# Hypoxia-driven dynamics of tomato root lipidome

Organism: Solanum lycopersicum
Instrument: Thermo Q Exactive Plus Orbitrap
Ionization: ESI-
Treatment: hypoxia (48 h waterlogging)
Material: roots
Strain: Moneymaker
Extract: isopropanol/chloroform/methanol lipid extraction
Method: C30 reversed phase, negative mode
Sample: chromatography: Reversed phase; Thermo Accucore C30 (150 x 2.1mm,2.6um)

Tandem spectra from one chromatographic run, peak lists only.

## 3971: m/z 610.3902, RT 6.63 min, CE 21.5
mz: 116.9272, 158.9743, 355.1582
RA: 4, 4, 100

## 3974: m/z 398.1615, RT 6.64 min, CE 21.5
mz: 52.0684, 53.0368, 97.9298, 98.9377, 113.9249, 124.0094, 142.9279, 175.1470, 330.3833, 353.1633
RA: 7, 7, 37, 14, 38, 8, 36, 8, 9, 100

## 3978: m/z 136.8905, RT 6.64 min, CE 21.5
mz: 70.0278, 93.0329, 136.8905
RA: 16, 9, 100

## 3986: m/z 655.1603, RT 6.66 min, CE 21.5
mz: 91.0206, 165.0399, 182.0314, 223.0282, 297.0457, 313.0787, 314.0146, 332.0756, 582.5325, 643.5914
RA: 100, 95, 8, 17, 13, 9, 9, 10, 8, 9

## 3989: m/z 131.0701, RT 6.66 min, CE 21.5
mz: 85.0644, 87.0437, 93.0392, 96.0492, 98.9380, 99.9244, 113.9249, 131.0701
RA: 11, 34, 5, 5, 6, 37, 100, 23

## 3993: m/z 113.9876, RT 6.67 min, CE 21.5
mz: 59.0486, 68.9942, 69.9976, 70.0282, 70.8929, 70.8970, 97.9298, 113.9877
RA: 3, 100, 79, 3, 3, 10, 20, 20

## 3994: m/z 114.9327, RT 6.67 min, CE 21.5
mz: 68.9943, 97.9298, 99.9243, 114.9327
RA: 18, 10, 80, 100

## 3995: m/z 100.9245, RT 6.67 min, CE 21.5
mz: 99.9243, 100.9019, 100.9246, 100.9322, 100.9588, 100.9662, 101.0228
RA: 31, 1, 33, 100, 1, 1, 1

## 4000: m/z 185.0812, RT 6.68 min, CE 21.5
mz: 73.0612, 123.0805, 125.0960, 126.8359, 140.8982, 141.0910, 141.9037, 156.8935, 185.0809
RA: 8, 10, 33, 9, 38, 100, 9, 60, 66

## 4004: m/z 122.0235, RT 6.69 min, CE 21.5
mz: 71.0387, 94.0285, 114.8800, 115.0549, 122.0233
RA: 33, 37, 7, 8, 100

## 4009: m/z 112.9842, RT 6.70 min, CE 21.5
mz: 68.9942, 112.9843
RA: 100, 10

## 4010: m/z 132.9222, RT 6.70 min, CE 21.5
mz: 100.9322, 115.9194, 116.9195, 132.9221
RA: 7, 100, 5, 18

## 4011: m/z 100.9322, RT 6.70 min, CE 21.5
mz: 99.9243, 100.8950, 100.9021, 100.9246, 100.9322, 100.9653, 101.0229
RA: 29, 1, 1, 27, 100, 1, 1

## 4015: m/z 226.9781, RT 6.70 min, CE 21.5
mz: 68.9943, 112.9842, 119.9595, 158.9747, 173.9022, 183.1021, 186.1402, 206.0352, 220.7602
RA: 9, 100, 2, 3, 3, 2, 2, 3, 3

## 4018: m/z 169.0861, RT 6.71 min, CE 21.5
mz: 71.0487, 97.0644, 123.0804, 125.0595, 125.0959, 134.8937, 148.0778, 169.0860
RA: 8, 7, 4, 8, 100, 4, 4, 41

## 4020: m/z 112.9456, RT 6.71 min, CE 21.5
mz: 68.9942
RA: 100

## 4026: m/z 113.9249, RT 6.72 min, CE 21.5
mz: 68.9942, 69.9976, 97.9298, 113.9249
RA: 43, 42, 11, 100

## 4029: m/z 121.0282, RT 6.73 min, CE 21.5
mz: 76.9254, 94.0284, 121.0282
RA: 2, 3, 100

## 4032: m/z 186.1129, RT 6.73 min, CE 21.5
mz: 60.9827, 125.0958, 127.8879, 139.8884, 142.8972, 158.8919, 169.0849, 186.1127
RA: 3, 66, 4, 4, 7, 11, 4, 100

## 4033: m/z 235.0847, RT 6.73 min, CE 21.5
mz: 90.9317, 103.9184, 126.1254, 128.9845, 145.0158, 146.9584, 183.0298
RA: 67, 70, 31, 35, 100, 78, 32

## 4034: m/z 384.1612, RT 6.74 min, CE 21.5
mz: 82.1069, 115.9195, 116.9272, 355.1623, 358.1822, 384.1607
RA: 7, 34, 16, 8, 100, 23

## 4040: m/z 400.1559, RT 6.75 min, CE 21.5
mz: 99.9243, 100.9321, 115.9194, 116.9273, 144.9223, 355.1583
RA: 59, 14, 35, 3, 42, 100

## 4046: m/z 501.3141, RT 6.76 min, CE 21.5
mz: 82.9140, 188.1113, 220.8839, 307.0215, 501.3137
RA: 1, 1, 1, 1, 100

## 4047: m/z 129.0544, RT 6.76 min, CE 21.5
mz: 70.9332, 70.9363, 84.9369, 85.0280, 99.9243, 129.0546
RA: 100, 28, 19, 56, 62, 33

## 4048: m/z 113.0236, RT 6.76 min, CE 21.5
mz: 68.9942
RA: 100

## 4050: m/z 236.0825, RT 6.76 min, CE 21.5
mz: 87.9236, 91.9299, 103.9187, 145.9301, 174.0081, 176.0245, 178.0399, 190.9281, 236.0847
RA: 11, 23, 48, 17, 32, 83, 100, 24, 16

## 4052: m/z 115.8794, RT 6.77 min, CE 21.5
mz: 99.9243, 115.8805
RA: 100, 6

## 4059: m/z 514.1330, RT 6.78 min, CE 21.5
mz: 70.0378, 99.9244, 115.9192, 116.9271, 158.9746, 199.8503, 200.8582, 258.9014, 355.1583, 455.0846
RA: 40, 100, 8, 10, 13, 68, 99, 8, 65, 15

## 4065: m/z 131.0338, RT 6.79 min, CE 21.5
mz: 85.0641, 87.0435, 98.9376, 99.9243, 113.9250, 131.0336
RA: 13, 26, 9, 40, 100, 11

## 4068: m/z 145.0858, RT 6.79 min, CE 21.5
mz: 70.8773, 83.0488, 99.9243, 100.9322, 101.0595, 101.9324, 115.9194, 116.9195, 116.9273, 145.0863
RA: 3, 3, 6, 35, 3, 4, 100, 11, 4, 2

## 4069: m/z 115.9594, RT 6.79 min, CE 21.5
mz: 69.1447, 99.9243
RA: 43, 100

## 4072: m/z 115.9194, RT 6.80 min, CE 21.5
mz: 99.9244, 115.9194
RA: 10, 100

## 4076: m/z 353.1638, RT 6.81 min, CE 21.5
mz: 59.0269, 113.9247, 114.9326, 118.0119, 309.1744, 353.1646
RA: 1, 1, 7, 1, 2, 100

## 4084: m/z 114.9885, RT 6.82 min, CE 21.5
mz: 68.9942, 97.9298, 99.9243
RA: 15, 11, 100

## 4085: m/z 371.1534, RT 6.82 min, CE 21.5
mz: 92.0795, 100.9319, 115.9195, 188.0991, 195.1020, 339.1637, 353.2146, 354.1497, 371.1528
RA: 2, 3, 13, 3, 5, 26, 4, 3, 100

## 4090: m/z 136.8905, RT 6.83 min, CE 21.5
mz: 68.9888, 68.9930, 93.0332, 136.8905
RA: 9, 24, 10, 100

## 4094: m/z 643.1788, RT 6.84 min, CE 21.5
mz: 91.9964, 100.9321, 115.9193, 158.9745, 229.1974, 246.8911, 372.7486
RA: 7, 15, 56, 100, 6, 7, 6

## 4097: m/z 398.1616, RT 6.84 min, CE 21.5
mz: 88.8610, 97.9298, 98.9378, 113.9246, 114.9324, 116.8872, 142.9279, 297.0175, 353.1634
RA: 10, 62, 16, 38, 9, 9, 47, 10, 100

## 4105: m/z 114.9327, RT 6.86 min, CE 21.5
mz: 68.9942, 70.9129, 70.9171, 71.0488, 97.9300, 99.9243, 114.9327
RA: 17, 5, 3, 2, 9, 73, 100

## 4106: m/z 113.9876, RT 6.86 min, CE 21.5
mz: 68.9943, 69.9976, 97.9299, 104.9312, 113.9874
RA: 100, 86, 27, 2, 16

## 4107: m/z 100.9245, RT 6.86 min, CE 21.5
mz: 99.9243, 100.9030, 100.9246, 100.9322, 100.9654, 101.0228
RA: 34, 1, 30, 100, 1, 1

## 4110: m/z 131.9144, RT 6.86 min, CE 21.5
mz: 99.9243, 100.9321, 115.9194
RA: 8, 6, 100

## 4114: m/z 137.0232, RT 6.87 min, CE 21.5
mz: 82.9463, 93.0329, 106.9268, 137.0235
RA: 14, 71, 14, 100

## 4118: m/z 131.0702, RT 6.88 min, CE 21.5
mz: 85.0645, 87.0438, 99.9245, 113.9249, 131.0698
RA: 15, 28, 49, 100, 25

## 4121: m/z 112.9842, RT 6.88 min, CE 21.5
mz: 68.9943, 112.9843
RA: 100, 10

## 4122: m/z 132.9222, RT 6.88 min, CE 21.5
mz: 100.9322, 115.9194, 116.9195, 132.9222
RA: 9, 100, 4, 19

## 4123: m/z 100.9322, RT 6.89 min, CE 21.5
mz: 70.5676, 100.9322
RA: 2, 100

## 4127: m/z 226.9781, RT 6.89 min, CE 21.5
mz: 67.0860, 68.9942, 100.0364, 104.0316, 112.9842, 197.8562, 209.1180
RA: 2, 10, 2, 2, 100, 3, 3

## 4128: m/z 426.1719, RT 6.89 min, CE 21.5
mz: 99.9243, 100.9322, 115.9193, 116.9274, 144.9222, 381.1739
RA: 58, 18, 39, 5, 35, 100

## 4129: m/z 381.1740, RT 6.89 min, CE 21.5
mz: 99.9246, 115.9193, 116.9272, 337.1836, 369.1751, 381.1739
RA: 1, 1, 7, 2, 1, 100

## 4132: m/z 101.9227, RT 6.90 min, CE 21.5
mz: 99.9243, 101.9225
RA: 100, 50

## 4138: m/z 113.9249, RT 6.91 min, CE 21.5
mz: 59.0486, 68.9942, 69.9976, 76.0580, 80.0445, 97.9299, 113.9249
RA: 1, 36, 29, 1, 1, 10, 100

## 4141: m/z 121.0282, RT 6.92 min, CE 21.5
mz: 70.8902, 70.8944, 94.0282, 121.0282
RA: 4, 5, 2, 100

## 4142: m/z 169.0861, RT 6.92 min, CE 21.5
mz: 55.0003, 71.0486, 76.0611, 97.0643, 125.0594, 125.0959, 169.0861
RA: 3, 7, 3, 3, 8, 100, 39

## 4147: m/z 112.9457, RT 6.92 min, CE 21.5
mz: 68.9942
RA: 100

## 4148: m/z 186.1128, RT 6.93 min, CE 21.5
mz: 69.0762, 95.1317, 115.8671, 125.0959, 139.8885, 141.9035, 142.8970, 158.8920, 163.1359, 186.1126
RA: 90, 4, 4, 66, 6, 4, 6, 15, 4, 100

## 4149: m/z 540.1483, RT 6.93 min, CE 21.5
mz: 87.9727, 99.9244, 158.9742, 199.8500, 200.8579, 242.2233, 255.2325, 258.9012, 320.1907, 381.1733
RA: 8, 100, 13, 84, 95, 11, 8, 12, 8, 57

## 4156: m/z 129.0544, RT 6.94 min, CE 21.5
mz: 60.9710, 66.9174, 84.9367, 84.9835, 85.0279, 99.9242, 101.0226, 129.0543
RA: 30, 25, 32, 34, 82, 100, 43, 62

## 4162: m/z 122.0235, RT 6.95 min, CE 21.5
mz: 94.0283, 95.0127, 122.0235
RA: 41, 11, 100

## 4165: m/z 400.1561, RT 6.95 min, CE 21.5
mz: 50.0559, 99.9243, 115.9192, 118.9229, 144.9222, 247.1924, 355.1579, 379.4534
RA: 20, 63, 42, 100, 42, 22, 100, 27

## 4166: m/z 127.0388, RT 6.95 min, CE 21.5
mz: 64.9179, 83.0485, 85.0415, 127.0382
RA: 33, 100, 37, 36

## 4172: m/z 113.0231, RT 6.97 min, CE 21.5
mz: 68.9942
RA: 100

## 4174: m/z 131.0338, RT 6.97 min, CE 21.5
mz: 57.0327, 85.0644, 87.0437, 98.9376, 99.9243, 113.9249, 131.0336
RA: 5, 12, 21, 7, 32, 100, 18

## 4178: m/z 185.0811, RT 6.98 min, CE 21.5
mz: 97.0645, 111.0443, 123.0802, 125.0962, 138.8889, 139.8885, 140.8985, 141.0909, 156.8934, 185.0810
RA: 11, 7, 10, 13, 10, 8, 45, 100, 70, 75

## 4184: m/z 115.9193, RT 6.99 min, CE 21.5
mz: 70.3733, 99.9243, 115.9193
RA: 3, 11, 100

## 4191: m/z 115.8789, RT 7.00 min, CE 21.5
mz: 99.9243
RA: 100

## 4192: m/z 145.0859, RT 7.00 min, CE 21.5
mz: 69.9349, 69.9392, 83.0488, 99.9243, 100.9322, 101.0593, 101.9321, 115.9194, 116.9194, 116.9273
RA: 7, 6, 3, 8, 74, 3, 8, 100, 12, 5

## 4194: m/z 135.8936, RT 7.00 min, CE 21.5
mz: 53.0440, 97.0089, 99.9240, 117.9940, 135.8935
RA: 5, 5, 7, 6, 100

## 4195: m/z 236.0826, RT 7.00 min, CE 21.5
mz: 89.0970, 91.9300, 103.9190, 112.9835, 145.9288, 156.0514, 174.0090, 176.0239, 178.0398, 236.0844
RA: 10, 33, 56, 12, 17, 10, 23, 55, 100, 21

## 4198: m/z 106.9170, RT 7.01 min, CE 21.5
mz: 55.0452, 65.9970, 89.9241, 106.9171
RA: 26, 42, 71, 100

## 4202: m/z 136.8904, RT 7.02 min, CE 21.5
mz: 70.0274, 70.9351, 92.9905, 93.0329, 136.8905
RA: 20, 2, 2, 8, 100

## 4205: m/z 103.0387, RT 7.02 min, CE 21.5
mz: 57.0331, 59.0488, 99.9245, 100.9244, 103.0385
RA: 100, 14, 13, 63, 32

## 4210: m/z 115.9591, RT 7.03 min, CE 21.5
mz: 99.9243
RA: 100

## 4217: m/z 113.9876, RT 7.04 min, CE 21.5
mz: 57.0329, 68.9942, 69.9976, 70.8974, 76.9807, 97.9298, 113.9874
RA: 4, 100, 82, 11, 3, 32, 19

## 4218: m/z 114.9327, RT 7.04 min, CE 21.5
mz: 68.9943, 97.9301, 99.9243, 114.9327
RA: 15, 9, 75, 100

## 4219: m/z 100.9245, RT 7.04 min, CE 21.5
mz: 99.9243, 100.8966, 100.9030, 100.9246, 100.9322, 100.9654, 101.0238
RA: 33, 1, 1, 32, 100, 1, 1

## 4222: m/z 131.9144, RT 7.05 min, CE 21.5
mz: 71.0233, 99.9242, 100.9322, 115.9194
RA: 4, 8, 8, 100

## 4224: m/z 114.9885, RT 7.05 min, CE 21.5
mz: 68.9942, 71.0485, 97.9298, 99.9243
RA: 12, 2, 10, 100

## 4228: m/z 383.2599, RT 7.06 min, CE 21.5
mz: 52.0503, 99.9243, 100.9244, 383.2586
RA: 2, 41, 29, 100

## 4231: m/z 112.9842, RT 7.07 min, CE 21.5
mz: 68.9942, 112.9842
RA: 100, 10

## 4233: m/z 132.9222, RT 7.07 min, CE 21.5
mz: 100.9321, 115.9193, 116.9195, 132.9221
RA: 9, 100, 5, 17

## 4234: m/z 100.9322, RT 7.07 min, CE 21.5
mz: 70.5819, 100.9322
RA: 2, 100

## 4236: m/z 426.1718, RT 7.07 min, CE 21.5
mz: 99.9244, 100.9322, 115.9194, 116.9271, 144.9224, 381.1741
RA: 59, 16, 37, 4, 42, 100

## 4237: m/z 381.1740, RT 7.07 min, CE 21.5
mz: 99.9243, 100.9323, 115.9195, 116.9272, 337.1841, 369.1743, 381.1740
RA: 1, 1, 1, 7, 2, 1, 100

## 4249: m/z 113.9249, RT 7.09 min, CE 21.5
mz: 68.9942, 69.9976, 70.0287, 97.9298, 113.9249
RA: 41, 42, 1, 10, 100

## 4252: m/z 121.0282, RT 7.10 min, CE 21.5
mz: 51.2365, 52.2527, 52.8631, 69.8121, 69.8162, 94.0282, 97.2677, 103.3650, 121.0282
RA: 2, 2, 1, 17, 3, 3, 2, 2, 100

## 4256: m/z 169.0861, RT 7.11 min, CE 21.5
mz: 69.0056, 71.0487, 71.9034, 97.0643, 125.0596, 125.0959, 151.0709, 161.0665, 169.0863
RA: 93, 4, 3, 4, 8, 100, 3, 3, 43

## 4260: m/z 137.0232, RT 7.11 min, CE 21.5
mz: 55.8946, 93.0332, 137.0232
RA: 11, 86, 100

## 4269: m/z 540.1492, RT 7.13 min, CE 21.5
mz: 99.9243, 116.9272, 158.9738, 199.8504, 200.8581, 258.9011, 279.8954, 381.1721, 468.4489, 481.0997
RA: 100, 9, 11, 80, 90, 19, 9, 55, 8, 12

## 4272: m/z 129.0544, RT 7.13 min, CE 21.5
mz: 85.0280, 90.0425, 99.9243, 101.0230, 110.0029, 129.0544
RA: 75, 30, 100, 45, 31, 90

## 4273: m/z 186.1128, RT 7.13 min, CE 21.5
mz: 70.9310, 70.9327, 70.9369, 125.0959, 139.8876, 142.0932, 142.8969, 158.8919, 186.1128
RA: 2, 5, 11, 62, 4, 3, 5, 10, 100

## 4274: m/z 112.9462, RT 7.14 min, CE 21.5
mz: 68.9942, 69.3153
RA: 100, 3

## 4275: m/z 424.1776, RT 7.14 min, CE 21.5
mz: 65.9917, 97.9297, 105.1308, 113.9248, 126.0301, 142.9278, 327.3827, 379.1797
RA: 16, 57, 15, 48, 15, 38, 18, 100

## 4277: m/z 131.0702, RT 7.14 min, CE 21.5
mz: 52.9870, 85.0643, 87.0436, 99.9243, 113.9249, 131.0701
RA: 4, 15, 25, 51, 100, 23

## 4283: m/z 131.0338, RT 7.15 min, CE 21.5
mz: 53.0276, 67.0074, 85.0645, 87.0436, 99.9243, 113.9249, 131.0340
RA: 6, 4, 19, 21, 33, 100, 16

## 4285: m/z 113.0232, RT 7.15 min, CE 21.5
mz: 68.9942
RA: 100

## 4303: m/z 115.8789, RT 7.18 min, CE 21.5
mz: 99.9243, 115.8817
RA: 100, 5

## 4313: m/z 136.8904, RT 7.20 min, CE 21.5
mz: 53.0322, 70.0190, 70.0233, 86.9644, 93.0330, 136.8905
RA: 2, 9, 7, 2, 9, 100

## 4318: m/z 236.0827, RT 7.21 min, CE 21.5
mz: 87.9238, 91.9300, 103.9186, 145.9289, 146.9373, 174.0077, 176.0246, 178.0399, 190.9279, 236.0843
RA: 19, 17, 29, 12, 14, 11, 71, 100, 20, 18

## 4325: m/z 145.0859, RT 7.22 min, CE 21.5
mz: 99.9245, 100.9322, 101.0596, 101.9322, 115.9194, 116.9196, 116.9273
RA: 6, 71, 2, 8, 100, 9, 4
